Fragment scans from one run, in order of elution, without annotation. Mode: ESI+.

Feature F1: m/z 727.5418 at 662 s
m/e INTENSITY
117.096 67
175.137 43
389.252 49
417.267 42
446.291 47
447.295 59
467.314 51
505.333 48
563.378 42
668.127 47
679.462 53
725.242 64
725.491 100
725.821 62

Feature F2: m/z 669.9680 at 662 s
m/e INTENSITY
666.705 3
667.458 86
667.792 100
668.127 63
668.461 27

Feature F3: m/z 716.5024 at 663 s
m/e INTENSITY
117.096 86
419.264 64
424.275 100
438.293 63
447.295 82
453.296 83
482.317 82
496.333 68
505.336 86
511.338 79
621.419 69
679.459 68
709.474 73
714.232 85

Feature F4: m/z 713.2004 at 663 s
m/e INTENSITY
117.096 100
389.254 90
395.253 64
424.275 82
438.291 70
447.294 80
467.312 63
482.317 76
505.333 78
511.338 80
563.377 79
621.420 74
679.460 80
709.475 78

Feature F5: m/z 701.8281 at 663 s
m/e INTENSITY
389.251 57
409.272 56
431.279 55
447.293 71
460.304 75
489.325 56
505.339 57
621.421 64
679.464 56
682.469 64
698.976 60
699.232 93
699.476 100
699.730 64

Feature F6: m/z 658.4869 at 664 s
m/e INTENSITY
117.096 32
175.138 25
389.250 30
409.267 40
438.292 41
447.294 46
467.312 34
505.333 31
621.417 24
655.445 79
655.698 100
655.947 88
656.200 55
656.445 29

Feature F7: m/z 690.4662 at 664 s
m/e INTENSITY
667.455 88
667.792 100
668.128 69
668.463 27
668.796 11
686.803 53
687.139 78
687.472 58
687.810 24
687.974 8
688.141 13
688.221 18
688.468 21
688.719 14

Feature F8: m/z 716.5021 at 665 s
m/e INTENSITY
117.096 71
409.270 79
424.275 81
438.290 82
447.295 100
453.295 70
467.312 80
482.318 87
505.334 83
511.335 77
679.458 78
709.470 69
714.236 91
714.482 68

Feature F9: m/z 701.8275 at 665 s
m/e INTENSITY
117.096 83
409.271 63
431.283 79
433.275 63
438.289 100
447.294 87
460.302 61
489.325 73
491.319 75
505.333 64
621.418 68
665.440 59
679.460 70
699.475 71

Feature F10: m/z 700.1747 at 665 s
m/e INTENSITY
117.095 100
175.137 62
389.253 55
431.279 59
433.282 64
438.292 56
447.294 66
460.301 63
467.312 55
491.317 61
505.336 56
563.378 65
621.414 56
679.459 55

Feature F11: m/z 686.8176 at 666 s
m/e INTENSITY
117.096 25
175.137 21
186.128 22
389.252 25
409.267 25
438.290 31
447.293 34
467.309 25
505.335 31
563.374 22
621.420 25
667.457 80
667.791 100
668.125 54

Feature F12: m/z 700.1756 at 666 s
m/e INTENSITY
117.096 100
175.138 70
389.252 54
402.263 54
431.283 71
433.283 61
438.290 64
447.295 56
460.305 79
489.326 65
505.336 59
563.376 66
665.443 56
679.462 54

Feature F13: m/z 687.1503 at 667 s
m/e INTENSITY
380.248 47
389.252 59
409.268 89
438.289 61
447.293 78
467.312 62
496.335 57
505.335 72
563.375 46
621.416 62
667.455 93
667.793 100
668.126 73
679.462 58

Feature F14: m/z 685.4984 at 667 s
m/e INTENSITY
117.096 27
389.253 30
409.268 25
438.291 26
447.296 36
505.337 34
563.376 30
621.417 29
679.460 35
682.134 55
682.201 36
682.464 100
682.803 43
683.137 25

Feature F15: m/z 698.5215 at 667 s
m/e INTENSITY
117.095 79
175.137 72
389.253 77
409.270 79
431.282 84
438.291 91
447.295 97
460.304 100
489.324 80
496.332 75
607.404 70
621.421 91
665.439 85
679.461 85

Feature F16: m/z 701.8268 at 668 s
m/e INTENSITY
117.096 94
373.242 76
389.253 80
402.263 81
409.272 91
431.282 76
438.291 87
460.304 100
467.311 72
489.322 82
491.320 75
505.335 81
563.376 73
679.462 89

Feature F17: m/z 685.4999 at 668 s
m/e INTENSITY
117.096 58
389.252 60
409.270 47
438.290 60
447.293 79
467.311 46
496.333 51
505.337 56
563.376 62
621.421 59
679.461 63
682.135 48
682.464 100
682.802 46

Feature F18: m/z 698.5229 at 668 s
m/e INTENSITY
117.096 71
175.139 62
402.262 63
431.283 95
433.280 73
438.290 74
447.294 100
460.304 69
491.325 64
505.337 67
621.417 85
665.448 62
679.466 76
696.964 74

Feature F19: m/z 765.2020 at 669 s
m/e INTENSITY
99.086 85
115.081 85
117.096 96
409.272 100
410.264 85
424.278 70
431.280 74
438.293 97
439.279 94
447.293 76
497.322 85
526.349 90
621.419 76
737.502 78

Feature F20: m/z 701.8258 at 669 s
m/e INTENSITY
117.096 4
389.253 4
402.263 4
409.270 4
438.291 4
447.295 4
460.303 4
467.312 4
489.325 4
505.336 3
621.421 4
665.447 4
679.461 4
701.816 100

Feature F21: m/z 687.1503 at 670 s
m/e INTENSITY
117.096 65
175.138 49
380.250 57
389.253 92
409.270 91
438.292 97
447.295 100
467.312 93
496.332 67
505.336 96
525.352 63
563.377 71
621.420 86
679.462 93

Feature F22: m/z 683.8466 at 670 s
m/e INTENSITY
117.096 59
175.137 55
380.249 58
389.254 78
409.269 72
438.290 100
447.294 91
467.309 87
496.332 64
505.338 82
563.377 64
621.420 74
679.461 90
680.468 51

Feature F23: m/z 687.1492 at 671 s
m/e INTENSITY
117.097 4
380.248 4
389.254 7
409.270 7
438.291 7
447.295 7
467.313 7
496.332 5
505.337 6
525.354 4
563.379 5
621.419 5
679.463 7
687.140 100

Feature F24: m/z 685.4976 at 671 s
m/e INTENSITY
117.097 59
175.138 45
380.249 53
389.254 88
409.271 68
438.290 100
447.295 89
467.311 81
496.332 70
505.337 97
525.353 50
563.379 67
621.419 95
679.461 96

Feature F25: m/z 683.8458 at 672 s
m/e INTENSITY
117.096 50
380.250 64
389.254 73
409.271 84
438.291 88
438.793 42
447.295 100
467.310 71
496.333 68
505.337 95
525.351 42
563.378 70
621.419 74
679.464 92

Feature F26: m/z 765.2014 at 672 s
m/e INTENSITY
99.086 57
117.097 76
175.137 86
233.180 63
409.268 74
410.259 100
439.280 86
447.297 75
468.307 89
497.322 76
526.343 62
621.419 58
679.461 54
737.503 68

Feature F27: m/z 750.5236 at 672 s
m/e INTENSITY
117.096 4
175.139 4
389.253 3
417.270 3
446.289 4
447.295 3
467.311 3
475.306 3
504.328 3
679.462 3
695.454 3
701.475 3
701.816 5
750.514 100

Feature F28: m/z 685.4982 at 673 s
m/e INTENSITY
117.097 65
175.138 41
380.249 49
389.254 78
409.269 69
438.290 80
438.792 41
447.295 100
467.310 72
496.332 70
505.336 75
563.379 83
621.419 76
679.462 84

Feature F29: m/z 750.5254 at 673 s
m/e INTENSITY
99.086 65
117.096 100
388.249 51
389.252 76
417.267 72
438.291 81
447.296 86
504.327 66
533.347 56
563.378 67
621.423 53
679.461 63
701.815 73
737.505 69

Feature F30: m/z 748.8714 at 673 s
m/e INTENSITY
117.097 84
175.138 100
388.246 50
409.267 44
417.266 55
446.286 49
447.297 86
475.310 79
504.328 43
621.422 45
637.419 43
701.816 54
737.500 64
745.509 44

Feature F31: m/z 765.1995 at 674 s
m/e INTENSITY
117.095 4
389.252 4
410.264 3
438.289 4
439.283 4
439.786 3
447.293 4
467.308 4
468.303 4
496.332 3
505.336 4
526.346 3
679.456 4
765.188 100

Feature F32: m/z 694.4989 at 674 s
m/e INTENSITY
117.096 34
175.137 32
389.253 31
431.281 30
447.296 25
460.303 27
491.318 23
505.337 28
665.443 24
691.963 39
692.123 27
692.221 82
692.467 100
692.723 48

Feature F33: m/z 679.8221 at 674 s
m/e INTENSITY
117.096 87
175.138 63
186.130 36
233.179 38
380.249 42
389.253 86
409.270 60
438.291 79
447.296 100
467.311 50
496.332 45
505.332 84
563.377 66
621.419 62

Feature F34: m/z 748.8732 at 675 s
m/e INTENSITY
117.096 97
157.127 69
233.179 68
388.245 68
409.268 68
417.266 81
446.291 71
447.293 74
467.309 73
475.306 100
504.332 79
505.338 85
679.458 70
737.508 84

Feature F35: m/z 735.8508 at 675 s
m/e INTENSITY
117.095 69
389.255 69
409.267 75
419.263 61
424.275 70
438.289 68
447.296 71
453.292 62
467.311 77
511.337 71
621.419 58
686.807 96
687.138 100
687.473 78

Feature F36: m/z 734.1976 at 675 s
m/e INTENSITY
117.096 49
233.179 43
395.253 57
438.291 50
447.295 61
467.309 47
477.304 53
496.332 47
505.333 52
563.379 45
679.465 43
686.803 100
687.135 94
687.471 46

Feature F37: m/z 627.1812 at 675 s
m/e INTENSITY
89.067 73
90.983 64
117.097 51
158.966 53
226.957 86
367.229 53
373.241 51
395.245 52
396.245 57
402.267 61
482.311 58
505.327 51
511.336 100
533.348 55

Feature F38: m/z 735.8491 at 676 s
m/e INTENSITY
117.096 4
395.257 4
409.271 4
419.263 4
438.292 4
447.294 5
453.296 4
482.317 4
511.340 4
679.459 4
686.807 4
687.143 5
687.477 4
735.838 100

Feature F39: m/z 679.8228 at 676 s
m/e INTENSITY
117.097 66
175.137 56
380.248 41
389.254 67
409.270 56
438.291 59
438.794 34
447.295 100
467.312 59
496.331 38
505.337 75
525.349 42
563.379 68
621.420 53

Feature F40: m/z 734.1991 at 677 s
m/e INTENSITY
117.096 77
175.137 66
409.272 60
447.291 72
453.296 68
467.313 54
482.317 61
505.334 56
621.418 56
679.466 71
686.805 86
687.139 93
687.472 100
709.472 73

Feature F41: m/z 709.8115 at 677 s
m/e INTENSITY
686.805 94
687.141 100
687.473 75
687.809 33
688.139 11
688.466 5
706.152 13
706.489 16
706.817 13
707.149 6
707.473 10
707.723 9
707.972 11
708.221 6

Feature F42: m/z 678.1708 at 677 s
m/e INTENSITY
117.096 42
175.137 25
380.248 35
389.256 42
409.271 27
438.291 48
447.296 51
467.310 44
496.331 35
505.334 41
525.354 24
674.700 100
674.953 78
675.201 52

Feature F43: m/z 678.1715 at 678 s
m/e INTENSITY
117.096 42
175.140 39
380.251 37
389.256 40
409.270 49
438.292 46
447.295 55
467.312 51
496.331 43
505.337 37
674.699 100
674.951 87
675.203 73
675.456 33

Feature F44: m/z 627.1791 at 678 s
m/e INTENSITY
115.081 4
158.967 6
226.955 5
349.180 4
409.274 6
447.289 5
467.310 5
467.814 6
496.341 4
496.827 3
505.334 4
569.883 3
625.311 3
627.172 100

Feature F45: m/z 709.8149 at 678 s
m/e INTENSITY
686.807 81
687.139 100
687.474 62
687.807 35
688.143 14
688.482 5
706.148 22
706.486 35
706.823 28
707.153 12
707.473 11
707.722 8
707.969 7
708.231 6

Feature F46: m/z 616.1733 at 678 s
m/e INTENSITY
117.097 77
226.951 69
409.271 88
425.277 54
433.276 52
439.286 66
453.292 51
467.827 51
496.329 100
504.326 74
548.356 52
555.360 79
569.385 54
614.410 54

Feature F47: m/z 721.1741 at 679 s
m/e INTENSITY
99.086 71
117.095 71
380.250 93
402.264 72
409.269 72
438.291 87
447.295 84
460.302 68
467.311 70
505.336 81
621.413 74
665.442 67
679.464 86
701.484 100

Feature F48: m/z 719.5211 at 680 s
m/e INTENSITY
117.097 100
175.136 71
389.252 51
402.260 52
431.287 46
438.292 52
447.297 53
460.306 61
467.309 66
489.324 46
505.336 72
679.462 54
716.159 51
716.492 69

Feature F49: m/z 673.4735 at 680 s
m/e INTENSITY
87.050 65
115.082 52
117.096 100
157.125 63
175.137 66
233.180 52
389.250 51
447.292 95
505.336 44
563.377 46
621.413 50
669.940 51
670.443 82
671.206 45

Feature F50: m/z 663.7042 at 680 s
m/e INTENSITY
117.094 7
175.139 4
226.957 5
417.267 4
446.291 5
468.302 7
490.316 6
497.334 6
505.319 4
642.432 4
644.446 5
660.184 5
660.439 4
663.694 100

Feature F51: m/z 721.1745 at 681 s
m/e INTENSITY
117.096 100
175.137 52
402.260 52
431.279 55
433.283 52
438.291 71
447.293 54
460.300 79
467.309 65
489.324 77
496.332 55
563.374 53
621.417 65
679.461 54

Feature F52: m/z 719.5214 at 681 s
m/e INTENSITY
117.096 92
175.138 76
402.260 68
431.282 100
438.291 75
447.294 91
460.304 70
467.309 81
496.329 76
505.336 81
518.345 83
621.420 98
665.444 70
679.466 74

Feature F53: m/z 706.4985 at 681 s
m/e INTENSITY
389.254 18
438.291 20
447.293 19
496.331 16
679.459 15
686.805 100
687.141 89
687.474 57
687.807 25
702.974 28
703.227 65
703.478 67
703.729 42
703.971 16

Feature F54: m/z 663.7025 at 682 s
m/e INTENSITY
117.096 4
133.090 8
226.956 8
468.302 3
475.309 4
482.318 4
490.317 4
497.319 4
526.337 5
526.842 4
554.369 4
570.374 4
591.388 3
663.693 100

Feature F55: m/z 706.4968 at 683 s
m/e INTENSITY
409.268 43
438.289 41
447.294 45
467.310 43
496.329 39
505.333 36
563.376 39
686.801 82
687.138 100
687.475 54
702.977 36
703.220 90
703.475 81
703.728 50

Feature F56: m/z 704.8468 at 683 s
m/e INTENSITY
117.096 40
389.254 40
447.295 46
467.311 41
505.337 34
621.420 34
679.465 50
686.805 46
687.142 46
701.483 56
701.815 100
702.148 54
702.975 62
703.224 94

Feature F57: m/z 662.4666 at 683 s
m/e INTENSITY
99.086 91
117.096 100
133.090 64
226.954 78
403.245 62
418.258 57
446.287 76
460.305 67
482.314 61
489.327 74
497.323 63
577.374 55
621.414 78
660.192 88

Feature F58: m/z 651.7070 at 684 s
m/e INTENSITY
388.248 47
409.269 57
417.268 62
446.289 81
467.315 50
475.304 52
496.330 86
497.329 58
505.329 49
511.346 49
648.440 65
648.922 58
649.181 85
649.429 100

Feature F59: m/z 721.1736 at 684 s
m/e INTENSITY
117.096 65
389.252 64
402.262 65
409.269 79
431.282 100
438.294 79
447.293 63
460.304 79
467.311 62
489.325 71
505.337 62
518.347 57
621.422 61
679.461 72

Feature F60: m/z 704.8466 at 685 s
m/e INTENSITY
380.247 42
389.256 42
409.270 51
438.292 43
447.294 49
467.310 60
496.330 41
505.337 47
621.418 43
679.461 43
701.816 66
702.150 39
702.978 63
703.229 100

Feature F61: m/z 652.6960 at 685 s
m/e INTENSITY
117.096 5
417.268 5
438.293 5
439.283 6
446.289 6
475.300 4
511.339 4
512.326 4
525.351 6
554.382 4
583.395 4
637.422 4
649.435 5
652.687 100

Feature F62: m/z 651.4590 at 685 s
m/e INTENSITY
117.096 82
175.139 55
380.244 75
446.292 81
467.308 100
475.305 72
519.333 59
562.366 59
577.376 54
606.396 62
648.434 93
648.931 59
649.187 63
649.435 98

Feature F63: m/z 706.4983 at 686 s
m/e INTENSITY
117.096 65
380.250 73
389.254 85
409.271 100
438.291 93
447.296 99
467.313 92
496.333 62
505.338 89
563.376 67
621.420 77
679.461 87
703.227 58
703.478 80

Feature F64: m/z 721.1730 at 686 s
m/e INTENSITY
117.097 72
375.238 64
402.262 78
409.269 73
431.281 76
438.291 100
447.294 81
460.305 87
467.311 94
489.324 73
496.331 69
505.336 67
563.378 71
621.418 66

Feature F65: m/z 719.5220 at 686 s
m/e INTENSITY
117.095 92
175.137 84
402.262 83
409.269 94
431.281 89
433.280 95
438.294 83
447.295 81
467.312 91
489.321 100
563.380 77
607.405 83
621.420 78
665.447 74

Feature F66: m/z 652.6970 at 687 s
m/e INTENSITY
417.263 86
424.273 62
438.291 89
447.297 69
454.286 70
467.313 91
475.308 95
489.322 100
490.320 65
496.835 66
554.372 64
562.875 60
591.393 57
649.422 69

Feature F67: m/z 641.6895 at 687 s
m/e INTENSITY
117.095 4
133.091 4
374.235 4
395.252 6
410.263 6
419.266 4
424.274 5
431.282 4
438.291 4
453.297 4
526.343 4
569.375 4
638.182 5
641.682 100

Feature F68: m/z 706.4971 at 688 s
m/e INTENSITY
117.095 47
380.249 49
389.253 74
409.270 82
438.291 89
447.295 86
467.311 100
496.332 71
505.336 76
525.351 55
563.376 60
621.420 70
679.461 76
703.226 47

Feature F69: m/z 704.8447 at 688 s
m/e INTENSITY
117.096 53
380.248 51
389.253 81
409.269 100
438.290 88
447.295 94
467.310 92
496.332 84
505.335 85
525.352 61
563.379 67
621.417 77
679.459 86
703.225 65

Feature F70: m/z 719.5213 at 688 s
m/e INTENSITY
117.096 100
402.261 90
409.269 97
431.284 85
433.279 89
438.289 79
447.295 76
460.300 78
489.324 72
505.335 79
563.378 80
621.420 76
665.447 74
679.459 77

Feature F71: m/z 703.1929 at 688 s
m/e INTENSITY
117.096 50
380.248 53
389.252 68
409.269 76
438.289 100
447.293 82
467.312 81
496.331 69
505.336 63
525.349 57
554.374 48
563.377 58
621.417 52
679.460 84

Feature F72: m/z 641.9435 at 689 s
m/e INTENSITY
117.098 30
388.247 30
389.253 29
395.257 28
424.275 37
431.287 32
453.296 40
482.315 38
482.817 27
511.340 30
540.363 28
555.361 34
621.424 32
640.412 100

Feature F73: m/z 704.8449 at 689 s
m/e INTENSITY
175.137 53
380.249 64
389.254 81
409.271 81
438.292 99
447.296 100
467.313 85
496.335 76
505.337 77
525.354 64
563.380 60
621.419 67
679.462 88
703.230 55

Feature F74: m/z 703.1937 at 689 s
m/e INTENSITY
117.096 58
380.250 59
389.254 78
409.270 93
438.289 100
447.295 85
467.312 97
467.815 52
496.333 89
505.336 82
525.353 60
563.380 67
621.421 67
679.463 84

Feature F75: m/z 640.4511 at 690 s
m/e INTENSITY
117.098 100
133.090 66
366.233 58
409.279 54
468.303 56
482.315 62
511.336 51
511.840 63
519.335 59
533.355 52
569.879 53
598.403 60
621.417 64
638.179 57

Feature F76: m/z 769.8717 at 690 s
m/e INTENSITY
117.096 5
389.254 3
446.291 4
447.294 3
475.309 4
505.335 3
562.374 4
679.465 3
706.488 3
720.832 4
721.161 4
721.500 3
737.506 3
769.861 100

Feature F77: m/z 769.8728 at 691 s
m/e INTENSITY
117.095 78
389.253 71
409.273 66
417.270 69
438.290 81
446.287 91
467.311 100
475.307 88
504.333 78
505.332 68
679.462 95
706.479 76
721.161 92
753.497 88

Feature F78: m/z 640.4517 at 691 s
m/e INTENSITY
157.128 72
424.276 95
447.294 89
460.307 90
467.308 100
475.311 76
489.324 78
496.334 74
511.341 80
518.344 76
540.348 86
554.376 72
627.420 76
638.423 72

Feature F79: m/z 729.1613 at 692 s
m/e INTENSITY
706.152 87
706.488 100
706.821 73
707.156 35
707.490 11
707.822 4
710.973 4
711.226 5
711.476 5
725.505 8
725.831 8
726.162 8
726.499 7
727.479 7

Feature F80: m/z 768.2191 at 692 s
m/e INTENSITY
117.096 100
175.137 72
186.128 59
226.953 69
409.275 74
417.271 58
438.293 77
446.292 90
447.288 64
504.330 99
563.379 69
721.163 60
737.509 77
753.503 69

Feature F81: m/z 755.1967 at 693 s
m/e INTENSITY
380.248 3
424.271 5
438.294 4
447.297 3
453.297 4
482.316 4
505.339 4
511.339 3
569.380 3
706.153 9
706.486 13
706.820 6
707.151 3
755.186 100

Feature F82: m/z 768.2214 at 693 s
m/e INTENSITY
175.138 77
226.957 78
389.254 77
409.270 81
438.294 73
446.286 100
447.295 83
467.314 86
475.307 88
504.330 71
533.351 70
533.850 73
679.457 80
753.504 93

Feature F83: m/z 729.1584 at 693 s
m/e INTENSITY
706.151 80
706.485 100
706.821 65
707.158 28
707.489 10
707.830 5
710.969 4
711.218 5
725.496 9
725.831 13
726.160 14
726.504 5
727.475 5

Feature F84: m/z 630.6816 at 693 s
m/e INTENSITY
117.097 3
158.969 3
226.955 4
402.269 3
409.269 4
431.283 3
438.294 5
453.300 4
467.311 3
468.302 3
497.341 2
547.365 4
584.383 2
630.673 100

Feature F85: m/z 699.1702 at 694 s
m/e INTENSITY
117.096 81
175.137 66
380.251 51
389.254 69
409.270 90
438.290 92
447.293 100
467.311 74
496.334 74
505.335 70
525.352 50
563.376 80
621.419 59
679.462 65

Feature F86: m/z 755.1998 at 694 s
m/e INTENSITY
117.096 38
380.246 32
424.274 39
438.294 42
453.295 42
467.308 30
482.318 34
496.330 35
505.338 29
540.360 29
706.149 59
706.485 100
706.822 63
737.501 34

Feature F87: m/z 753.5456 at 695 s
m/e INTENSITY
117.096 49
157.127 40
175.137 38
395.252 34
438.289 38
453.299 44
477.308 38
482.317 53
706.154 92
706.486 100
706.822 81
750.506 37
750.755 54
751.012 35

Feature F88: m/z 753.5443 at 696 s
m/e INTENSITY
99.087 44
117.096 54
175.138 43
419.266 41
424.277 42
453.296 42
482.317 45
496.330 42
511.340 40
540.360 48
651.432 40
706.150 100
706.487 76
706.824 43

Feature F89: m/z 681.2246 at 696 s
m/e INTENSITY
175.138 6
409.272 6
447.295 5
467.307 6
496.337 6
505.338 6
677.717 6
677.953 60
678.206 100
678.456 93
678.705 45
678.957 24
679.217 6
679.465 13

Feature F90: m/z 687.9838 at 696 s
m/e INTENSITY
117.098 63
133.091 76
175.137 64
177.116 73
432.276 67
438.291 88
447.287 66
563.374 66
577.381 76
606.405 63
670.198 62
679.455 64
686.131 100
686.456 65

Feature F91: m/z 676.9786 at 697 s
m/e INTENSITY
175.138 49
351.224 48
410.263 49
439.281 53
496.330 51
504.332 54
525.351 52
526.359 51
555.371 57
584.392 53
642.424 52
674.450 100
674.695 71
675.451 61

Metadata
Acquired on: impact
Preparation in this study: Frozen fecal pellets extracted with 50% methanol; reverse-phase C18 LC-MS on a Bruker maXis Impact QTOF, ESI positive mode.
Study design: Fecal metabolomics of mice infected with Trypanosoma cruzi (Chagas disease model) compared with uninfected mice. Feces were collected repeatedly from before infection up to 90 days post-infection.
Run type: pooled QC
Method: LC-MS C18 positive ESI, maXis Impact
MassIVE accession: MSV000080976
